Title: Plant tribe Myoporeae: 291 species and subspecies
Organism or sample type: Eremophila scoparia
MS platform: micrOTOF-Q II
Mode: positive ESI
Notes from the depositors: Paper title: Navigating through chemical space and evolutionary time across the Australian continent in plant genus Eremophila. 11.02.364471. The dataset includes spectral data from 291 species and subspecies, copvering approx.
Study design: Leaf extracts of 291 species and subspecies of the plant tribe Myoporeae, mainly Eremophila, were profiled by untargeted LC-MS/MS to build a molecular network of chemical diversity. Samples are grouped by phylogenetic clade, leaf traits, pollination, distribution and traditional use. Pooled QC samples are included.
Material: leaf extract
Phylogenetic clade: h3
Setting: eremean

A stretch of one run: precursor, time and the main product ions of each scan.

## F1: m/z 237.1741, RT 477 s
69.0721 11
85.0650 12
93.0701 14
105.0679 13
109.0621 10
109.1012 11
119.0863 19
121.0993 13
133.0996 28
135.1170 12
146.0735 12
159.1175 21
161.0959 100
162.0995 23

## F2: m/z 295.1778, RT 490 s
69.0330 12
83.0501 26
93.0685 15
107.0854 15
119.0856 52
121.0665 16
133.1025 41
135.0799 76
159.1187 12
161.0964 100
162.0985 10
175.1120 15
177.1283 28
217.1586 14

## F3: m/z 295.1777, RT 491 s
83.0481 20
93.0695 14
107.0850 15
119.0861 35
121.0660 16
133.1006 45
135.0807 69
147.0800 13
161.0963 100
162.0999 14
175.1125 17
175.1448 12
177.1278 36
217.1578 14

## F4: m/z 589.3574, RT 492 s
119.0832 2
133.1019 7
135.0808 16
161.0961 14
162.0977 2
177.1283 14
217.1585 100
218.1617 15
235.1689 12
236.1740 3
277.1795 38
278.1842 6
295.1895 55
296.1945 10

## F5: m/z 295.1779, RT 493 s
83.0487 19
93.0697 14
107.0850 18
119.0855 34
121.0643 16
133.1008 36
135.0801 72
147.0810 13
161.0958 100
162.0999 12
175.1122 13
175.1443 12
177.1273 32
217.1581 11

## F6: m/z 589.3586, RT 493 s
119.0854 3
133.1011 7
135.0796 19
161.0957 14
177.1266 18
178.1301 2
217.1583 100
218.1618 15
235.1690 12
236.1730 3
277.1792 35
278.1819 7
295.1893 52
296.1912 11

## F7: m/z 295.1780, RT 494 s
83.0484 17
93.0706 11
107.0860 15
119.0858 35
121.0641 18
133.1011 37
135.0807 69
147.0806 14
159.1174 10
161.0961 100
162.0994 12
175.1117 16
175.1451 11
177.1270 37

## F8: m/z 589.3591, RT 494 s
119.0846 3
133.1011 8
135.0805 15
161.0972 12
177.1280 15
178.1299 2
199.1466 2
217.1582 100
218.1616 14
235.1679 12
277.1787 35
278.1821 5
295.1900 48
296.1914 9

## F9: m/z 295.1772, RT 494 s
83.0492 17
93.0699 12
107.0862 16
119.0853 41
121.0649 18
133.1019 38
135.0804 74
147.0805 13
161.0963 100
162.0992 13
175.1121 17
175.1473 12
177.1269 35
217.1582 14

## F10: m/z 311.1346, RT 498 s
69.0322 9
79.0541 22
81.0326 11
81.0670 8
85.0284 13
91.0526 11
93.0710 70
94.0716 11
97.0268 18
109.0303 8
121.1009 42
131.0822 8
149.0950 100
167.1069 8

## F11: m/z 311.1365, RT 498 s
69.0340 18
77.0371 12
79.0542 45
85.0278 14
91.0503 12
93.0690 81
97.0275 10
109.0286 10
111.0432 12
121.1017 38
131.0827 11
149.0983 100
150.1012 16
167.1092 13

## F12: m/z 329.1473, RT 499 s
79.0534 10
81.0318 11
81.0692 17
93.0364 6
93.0699 23
97.0319 9
109.0260 7
111.0444 13
121.1016 34
127.0403 7
149.0955 100
150.0993 7
167.1068 8
293.1310 7

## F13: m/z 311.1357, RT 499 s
79.0544 25
81.0326 11
81.0685 8
85.0278 15
93.0301 7
93.0698 56
97.0266 9
107.0485 11
107.0876 6
111.0477 8
121.1016 45
149.0963 100
150.0947 13
167.1071 11

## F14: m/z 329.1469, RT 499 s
79.0533 9
81.0331 9
81.0696 17
85.0290 6
93.0330 11
93.0705 19
97.0282 12
109.0293 12
111.0447 11
121.1014 25
145.0517 7
149.0957 100
150.0980 14
167.1059 12

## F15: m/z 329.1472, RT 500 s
69.0326 9
79.0535 8
81.0310 8
81.0693 23
85.0289 8
93.0322 9
93.0689 20
97.0293 8
109.0306 8
111.0445 8
121.1015 33
149.0968 100
150.0990 9
167.1072 11

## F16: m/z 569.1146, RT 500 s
77.0375 3
81.0331 3
97.0317 6
105.0341 51
106.0372 4
123.0429 7
127.0382 5
145.0478 5
249.0742 22
250.0827 6
267.0786 8
303.0492 100
304.0504 18
305.0520 5

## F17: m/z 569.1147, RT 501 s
77.0466 4
85.0323 4
97.0271 5
105.0335 51
106.0383 5
109.0247 8
123.0415 8
127.0385 15
145.0516 5
249.0775 33
250.0816 3
267.0955 4
303.0496 100
304.0572 14

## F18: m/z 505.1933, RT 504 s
81.0723 4
119.0488 3
121.0972 3
147.0439 100
148.0472 14
149.0963 18
150.0952 3
163.0409 10
167.1060 3
305.1383 4
321.0959 2
323.1620 2
469.1904 4
487.1836 3

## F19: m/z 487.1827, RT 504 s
91.0524 5
93.0677 5
119.0480 5
147.0433 100
148.0472 22
149.0954 11
165.0302 3
177.0577 4
303.0884 6
305.1352 6
306.1442 5

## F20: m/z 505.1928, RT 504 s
81.0699 2
91.0530 2
119.0485 7
147.0448 100
148.0486 11
149.0967 14
163.0393 5
164.0421 2
167.1094 2
305.1392 4
321.0940 3
469.1942 3
470.1692 2
487.2029 2

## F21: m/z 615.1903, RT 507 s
81.0706 29
121.1017 15
139.1121 8
149.0951 100
150.0991 12
167.1076 69
168.1085 10
287.0556 95
288.0602 19
293.1382 20
294.1404 8
311.1496 21
329.1572 27
330.1586 10

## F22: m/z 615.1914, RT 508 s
81.0687 31
121.1015 13
139.1090 6
149.0960 85
150.0970 8
167.1060 63
168.1103 6
287.0545 100
288.0588 14
289.0642 4
293.1400 17
311.1477 19
312.1558 4
329.1591 24

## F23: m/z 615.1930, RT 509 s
81.0689 41
121.1004 15
139.1098 5
145.0493 7
149.0957 86
150.0996 9
167.1071 64
168.1089 11
287.0531 100
288.0605 21
293.1367 18
311.1524 20
329.1584 30
330.1617 8

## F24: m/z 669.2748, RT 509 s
81.0709 25
121.1012 18
137.0594 73
149.0962 100
150.1000 15
163.0766 30
167.1072 68
175.0762 85
293.1398 16
311.1441 46
323.1284 73
324.1275 18
325.1424 18
329.1600 23

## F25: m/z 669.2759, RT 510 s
81.0695 18
137.0603 64
149.0959 100
150.0996 15
163.0771 24
167.1080 31
175.0755 86
176.0836 12
293.1415 19
311.1445 36
323.1251 63
324.1316 15
325.1405 23
329.1590 14

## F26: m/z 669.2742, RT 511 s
81.0710 24
137.0595 67
149.0966 100
161.0567 11
163.0748 29
167.1053 38
175.0756 92
291.1011 16
293.1377 17
311.1377 26
323.1273 59
324.1308 18
325.1411 15
329.1623 11

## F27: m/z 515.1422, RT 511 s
117.0309 1
119.0476 1
145.0293 8
146.0298 2
147.0448 26
148.0471 2
177.0560 100
177.1510 1
178.0555 12
179.0594 1
251.1627 1
321.0924 1
367.2116 1
497.1779 2

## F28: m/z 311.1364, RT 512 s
69.0334 18
79.0529 26
81.0325 21
85.0278 16
93.0703 65
94.0736 10
97.0296 14
109.0303 10
111.0431 10
121.1017 46
149.0963 100
150.0988 9
167.1053 18
171.0827 11

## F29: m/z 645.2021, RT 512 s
81.0703 31
82.0734 5
121.1000 10
139.1118 7
149.0958 89
150.0986 16
167.1072 74
168.1108 8
293.1382 27
311.1484 25
312.1525 8
317.0653 100
318.0688 21
329.1584 29

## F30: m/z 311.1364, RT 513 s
69.0346 9
79.0540 24
81.0336 18
85.0291 16
93.0692 45
94.0750 9
97.0286 16
99.0450 6
109.0291 9
111.0440 8
121.1028 27
127.0418 6
149.0964 100
167.1041 16

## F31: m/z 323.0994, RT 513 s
83.0467 3
85.0343 3
117.0329 4
137.0605 4
145.0280 25
146.0334 6
163.0299 3
177.0550 100
178.0641 10
179.0580 3
233.0831 3

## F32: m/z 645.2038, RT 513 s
81.0691 39
121.1024 8
139.1096 7
149.0966 86
150.0981 11
167.1071 68
168.1095 9
293.1376 17
311.1459 27
312.1507 6
317.0638 100
318.0707 19
329.1562 30
330.1629 6

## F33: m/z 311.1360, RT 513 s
69.0337 11
79.0551 16
81.0324 24
85.0283 14
91.0534 7
93.0701 54
97.0278 15
109.0293 7
111.0434 8
121.1002 36
127.0397 6
149.0965 100
150.1005 11
167.1078 14

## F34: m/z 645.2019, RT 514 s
81.0695 31
121.1012 11
139.1109 4
149.0958 90
150.0993 8
167.1072 74
168.1096 10
293.1365 16
311.1487 30
312.1509 4
317.0648 100
318.0676 19
329.1609 28
330.1588 7

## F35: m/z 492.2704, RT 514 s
81.0676 9
121.1032 4
127.0354 4
139.1133 3
145.0453 6
149.0964 100
150.0992 7
167.1060 46
168.1095 7
293.1372 20
294.1396 5
311.1450 45
312.1555 5
329.1552 22

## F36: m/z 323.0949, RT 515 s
83.0839 3
89.0402 4
117.0331 7
137.0554 4
145.0277 41
146.0256 5
177.0543 100
178.0579 16
179.0647 3

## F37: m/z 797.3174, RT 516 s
147.0430 100
148.0485 11
149.0971 51
293.1354 6
311.1519 9
439.1747 5
440.2164 5
457.1785 28
458.1805 12

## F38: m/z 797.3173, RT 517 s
121.0989 5
147.0441 100
148.0496 11
149.0955 38
150.0974 6
167.1318 9
177.0508 4
231.0605 4
311.1494 5
457.1857 25
458.1925 9
469.1877 6
488.2712 4

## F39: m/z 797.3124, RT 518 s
147.0436 100
148.0477 5
149.0951 49
150.1018 7
167.1075 9
293.1356 8
311.1479 13
457.1885 14
459.2612 5
469.1782 8
493.4912 5

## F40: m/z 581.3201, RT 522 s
93.0683 12
127.0351 8
149.0958 100
167.1031 37
173.1299 6
217.1569 25
235.1678 18
236.1758 7
253.1774 12
293.1290 6
311.1523 61
312.1613 10
329.1501 15
343.1966 9

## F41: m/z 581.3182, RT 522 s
135.1161 9
149.0964 100
150.0999 13
167.1065 28
217.1575 18
217.2006 7
235.1724 19
253.1761 20
293.1429 9
311.1504 79
312.1505 13
313.1328 9
329.1550 16
343.1858 7

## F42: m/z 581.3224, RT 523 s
135.1198 10
149.0951 100
150.0964 9
167.1104 23
168.1148 9
217.1595 16
219.1765 9
235.1682 34
253.1749 34
293.1338 12
311.1434 82
312.1499 9
329.1529 9
527.3048 12

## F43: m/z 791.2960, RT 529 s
149.0955 29
150.1037 5
163.0404 100
164.0408 9
167.1080 37
275.1291 8
293.1317 16
309.0899 10
311.1482 10
473.1802 25
474.1938 8
491.1966 20
492.2054 6
619.2205 7

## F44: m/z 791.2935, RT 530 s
145.0279 3
149.0955 16
163.0391 100
164.0426 6
167.1067 30
275.1299 5
293.1370 10
309.0978 6
311.1479 6
473.1852 15
474.1838 5
491.1905 19
492.1952 6
619.2280 6

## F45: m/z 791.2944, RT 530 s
149.0966 19
163.0393 100
164.0423 6
167.1068 23
275.1250 4
293.1375 10
309.1011 6
311.1509 6
313.1617 4
473.1825 15
474.1841 6
491.1918 25
492.1921 6
619.2471 5

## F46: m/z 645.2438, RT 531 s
81.0692 8
149.0969 23
163.0391 100
164.0407 9
167.1067 25
168.1101 3
293.1435 2
311.1558 6
317.0594 3
329.1519 2
473.1848 5
473.2434 2
491.1907 9
492.1983 4

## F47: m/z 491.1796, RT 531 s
81.0683 16
121.1003 11
135.0420 6
149.0957 42
163.0385 100
164.0396 6
167.1141 8
237.1871 18
458.2527 5

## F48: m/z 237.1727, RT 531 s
69.0326 92
81.0696 28
83.0510 13
93.0709 63
95.0869 17
107.0875 30
109.0647 15
109.1010 56
111.0809 23
121.0995 22
123.1192 31
135.0809 40
135.1168 100
159.1176 15

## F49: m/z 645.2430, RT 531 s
81.0686 6
139.1098 3
149.0971 23
163.0397 100
164.0409 6
167.1070 23
245.0851 2
293.1541 3
311.1503 2
317.0672 2
473.1738 4
474.1821 2
491.1901 11
492.1920 4

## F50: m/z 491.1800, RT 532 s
81.0707 19
93.0673 6
135.0416 5
149.0968 44
150.1023 8
163.0399 100
164.0425 11
167.1228 4
219.1640 5
237.1838 19
238.1842 9
254.1687 5
293.1914 5
307.0675 5

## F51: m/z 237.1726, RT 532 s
67.0545 16
69.0331 100
81.0694 29
91.0529 16
93.0701 81
95.0848 17
107.0856 35
109.1012 64
111.0807 26
121.1006 18
123.1175 30
135.0816 32
135.1156 98
219.1726 14

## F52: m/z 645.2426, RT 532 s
81.0722 4
121.0995 3
149.0954 21
163.0386 100
164.0414 9
167.1062 25
168.1135 3
245.0731 3
293.1397 3
311.1484 6
317.0838 3
473.1888 4
491.1898 12
492.1891 4

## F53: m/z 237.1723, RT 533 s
67.0543 14
69.0332 100
81.0698 23
93.0693 88
95.0852 16
107.0857 36
109.1014 64
111.0806 23
121.1011 10
123.1180 27
135.0810 33
135.1167 96
136.1218 9
219.1723 11

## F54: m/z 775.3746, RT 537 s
149.0993 7
163.0413 10
179.0737 31
223.1301 38
237.1851 100
238.1832 22
325.1270 13
345.1687 19
346.2007 8
355.1050 8
356.1173 4
399.2079 5

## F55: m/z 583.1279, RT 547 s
105.0348 35
109.0302 4
127.0377 6
249.0769 19
250.0833 8
267.0812 6
275.1750 4
317.0643 100
318.0647 14
420.2340 4
438.2346 15
439.2461 4
583.1365 4

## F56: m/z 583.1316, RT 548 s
97.0324 7
105.0322 53
106.0380 5
109.0287 5
127.0391 4
145.0557 5
147.0426 4
249.0715 21
250.0817 4
267.0890 5
317.0662 100
318.0667 33
319.0559 4
438.2393 13

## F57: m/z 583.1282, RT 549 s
97.0271 4
99.0445 7
105.0333 44
109.0285 5
123.0416 4
127.0415 6
145.0481 6
249.0751 26
267.0854 5
311.1861 4
317.0643 100
318.0622 18
421.2295 4
438.2311 6

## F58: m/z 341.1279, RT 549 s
137.0601 100
138.0663 15
161.0622 17
175.0755 21
187.0784 13
191.0969 8
199.0695 12
219.0799 15
232.0822 8
251.1060 30
252.1061 8
279.1020 20
280.1139 8
291.1031 11

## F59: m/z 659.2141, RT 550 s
149.0962 17
167.1065 4
311.1364 7
311.1797 7
317.0695 4
331.0793 100
332.0854 14
334.1329 4
641.2144 23
642.2296 9

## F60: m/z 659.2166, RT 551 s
149.0947 14
293.1375 4
311.1452 5
330.8699 3
331.0825 100
332.0871 20
333.0905 4
430.8141 3
641.2175 15
642.2143 8
643.1931 3

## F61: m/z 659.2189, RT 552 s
149.0980 17
167.1087 5
311.1530 4
331.0811 100
331.2946 3
332.0843 26
332.1663 5
333.0910 5
641.2208 32
642.2286 14

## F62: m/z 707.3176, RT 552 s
149.0981 40
150.1009 10
167.1082 50
177.0543 24
195.0662 19
275.1383 6
293.1346 14
311.1482 100
312.1497 11
329.1559 34
330.1641 15
343.1517 15
344.1573 5
498.4348 8

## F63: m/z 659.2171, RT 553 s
149.0983 10
150.0936 3
167.1051 5
293.1338 5
294.1317 3
311.1491 6
331.0795 100
332.0868 23
333.1065 4
497.7369 3
641.2206 19
641.3265 6
642.2542 7
643.2147 3

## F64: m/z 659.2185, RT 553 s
149.0969 17
150.1102 5
331.0806 100
332.0882 21
641.2208 21
642.2306 8

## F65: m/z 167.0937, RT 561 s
77.0385 21
79.0539 76
91.0547 81
92.0647 11
93.0695 59
103.0537 9
105.0698 95
106.0740 15
107.0852 100
108.0879 12
119.0573 8
119.0852 18
121.1005 79
122.1016 9

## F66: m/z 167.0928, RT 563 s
77.0383 18
79.0539 65
81.0719 12
91.0546 78
93.0697 42
103.0529 21
105.0687 100
106.0730 19
107.0855 78
119.0576 8
119.0857 9
121.1025 63
122.1052 8
125.0975 12

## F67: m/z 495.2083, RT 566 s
81.0714 18
93.0703 17
121.0654 11
121.1016 10
149.0601 47
149.0970 100
150.0997 10
167.0706 89
167.1040 58
168.1101 13
293.1324 17
293.1991 8
311.1470 21
329.1555 20

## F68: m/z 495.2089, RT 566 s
81.0699 17
121.0653 7
121.1003 10
149.0606 55
149.0962 100
150.0986 11
167.0711 83
167.1043 49
168.0724 8
168.1006 11
293.1382 21
311.1505 25
312.1482 8
329.1598 22

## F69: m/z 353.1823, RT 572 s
121.1032 8
135.0798 25
145.0996 10
147.1145 8
159.0797 8
173.0969 37
174.1044 13
187.1144 7
187.1517 8
191.1413 12
197.1322 11
215.1430 100
216.1474 17
233.1532 19

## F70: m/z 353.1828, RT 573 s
107.0865 6
135.0816 15
145.1029 6
159.0781 6
160.0866 7
161.0969 7
173.0950 41
174.1011 7
187.1158 7
191.1428 10
197.1332 14
215.1421 100
216.1452 19
233.1554 18

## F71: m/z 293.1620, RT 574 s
105.0709 26
107.0848 51
109.0661 18
135.0804 30
145.1026 29
149.0961 50
159.0814 46
160.0889 36
161.0960 21
173.0968 84
187.1509 32
197.1364 22
215.1444 100
216.1473 23

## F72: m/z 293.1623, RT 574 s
105.0682 19
107.0844 61
109.0644 23
131.0854 21
135.0812 24
145.0993 41
149.0939 29
159.0789 33
160.0889 19
161.0972 25
173.0974 79
187.1098 21
187.1482 28
215.1421 100

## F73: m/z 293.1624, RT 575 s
81.0675 16
93.0703 18
107.0855 49
109.0641 19
135.0806 35
145.1004 34
149.0943 33
159.0825 30
160.0877 16
161.0942 22
173.0953 58
187.1469 27
215.1431 100
216.1467 19

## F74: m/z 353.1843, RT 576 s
133.1020 7
135.0800 22
145.1014 7
159.0812 8
160.0898 7
161.0948 9
173.0980 36
174.0990 6
187.1091 8
191.1391 8
197.1328 13
215.1434 100
216.1468 15
233.1509 12

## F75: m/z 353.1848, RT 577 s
93.0700 6
105.0339 10
135.0804 23
149.0959 6
159.0806 8
161.0980 6
173.0964 42
174.0977 11
187.1466 9
191.1425 7
197.1320 11
215.1418 100
216.1462 15
233.1553 17

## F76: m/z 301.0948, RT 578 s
77.0395 11
79.0533 8
105.0329 100
106.0367 13
123.0443 31
137.1304 4
179.0697 41

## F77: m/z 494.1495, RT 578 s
79.0548 5
105.0320 20
123.0446 6
141.0180 5
179.0709 100
180.0738 17
283.0897 12
319.1452 5

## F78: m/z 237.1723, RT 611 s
93.0710 17
97.0651 29
105.0696 11
107.0894 11
109.1024 15
111.0795 63
119.0876 10
121.1003 14
135.0829 17
147.1170 26
189.1288 37
204.1518 69
219.1720 100
220.1740 13

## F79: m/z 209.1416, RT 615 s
67.0541 18
69.0686 18
79.0538 22
81.0694 100
91.0525 18
93.0703 49
95.0854 20
105.0697 24
107.0851 44
109.0659 55
121.1010 14
123.1178 39
133.1017 68
151.1134 83

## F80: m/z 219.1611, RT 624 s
71.0486 22
85.0645 54
91.0546 19
93.0696 22
95.0884 18
105.0701 43
107.0853 34
119.0869 46
121.1000 18
131.0885 35
133.0999 21
159.1178 100
160.1209 16
161.1302 21

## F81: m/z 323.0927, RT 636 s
109.1201 5
143.0469 5
145.0291 28
146.0300 5
161.0700 5
177.0535 100
178.0643 11
249.1292 5

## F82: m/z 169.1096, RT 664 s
67.0552 28
81.0694 7
91.0541 7
107.0840 7
109.1024 100
110.1054 11

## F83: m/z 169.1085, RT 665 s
67.0559 22
79.0582 6
81.0687 13
109.1012 100
110.1039 7

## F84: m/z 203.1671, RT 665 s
67.0530 36
79.0524 23
81.0698 35
91.0542 33
93.0696 47
95.0847 54
105.0702 100
107.0845 43
109.1007 48
119.0855 46
121.1009 20
133.1001 32
147.1167 44
161.1318 28

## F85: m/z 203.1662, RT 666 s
67.0527 23
79.0541 14
81.0681 46
91.0552 38
93.0704 36
95.0855 67
105.0691 100
107.0857 26
109.1001 42
119.0857 55
121.1020 19
133.1001 38
147.1156 48
161.1314 18

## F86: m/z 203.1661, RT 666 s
67.0537 26
79.0547 28
81.0710 55
91.0546 31
93.0702 42
95.0851 71
105.0703 100
107.0847 38
109.1010 51
119.0865 61
121.1023 18
133.1010 45
147.1156 57
161.1327 25

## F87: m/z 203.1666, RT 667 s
67.0531 37
69.0686 17
81.0695 42
91.0545 41
93.0693 26
95.0862 51
105.0692 100
107.0847 35
109.1010 42
119.0848 54
121.1044 14
133.0990 25
145.1025 16
147.1167 48

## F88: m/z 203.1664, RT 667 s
67.0526 22
77.0379 22
79.0538 21
81.0697 32
91.0528 36
93.0711 54
95.0848 46
105.0692 100
107.0855 38
109.1025 37
119.0849 56
133.1018 29
147.1154 58
161.1297 22

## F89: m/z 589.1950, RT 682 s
93.0693 3
121.0987 2
149.0954 100
150.0987 12
189.0934 3
203.1087 3
219.1047 12
220.0999 3
261.2110 2
299.0590 92
300.0603 17
301.0638 5
522.0541 2

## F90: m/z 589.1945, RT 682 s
93.0686 5
121.0994 3
149.0956 98
150.1018 10
151.0745 2
167.1080 3
189.0939 3
219.1012 16
220.1015 5
299.0584 100
300.0605 13
301.0538 4
325.1311 4

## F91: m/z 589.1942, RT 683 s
121.1011 5
149.0964 85
150.0996 9
150.1364 3
151.0954 3
167.1096 3
203.1167 3
219.1011 11
219.1979 2
283.0698 2
299.0584 100
300.0644 14
300.1764 2
301.0527 10
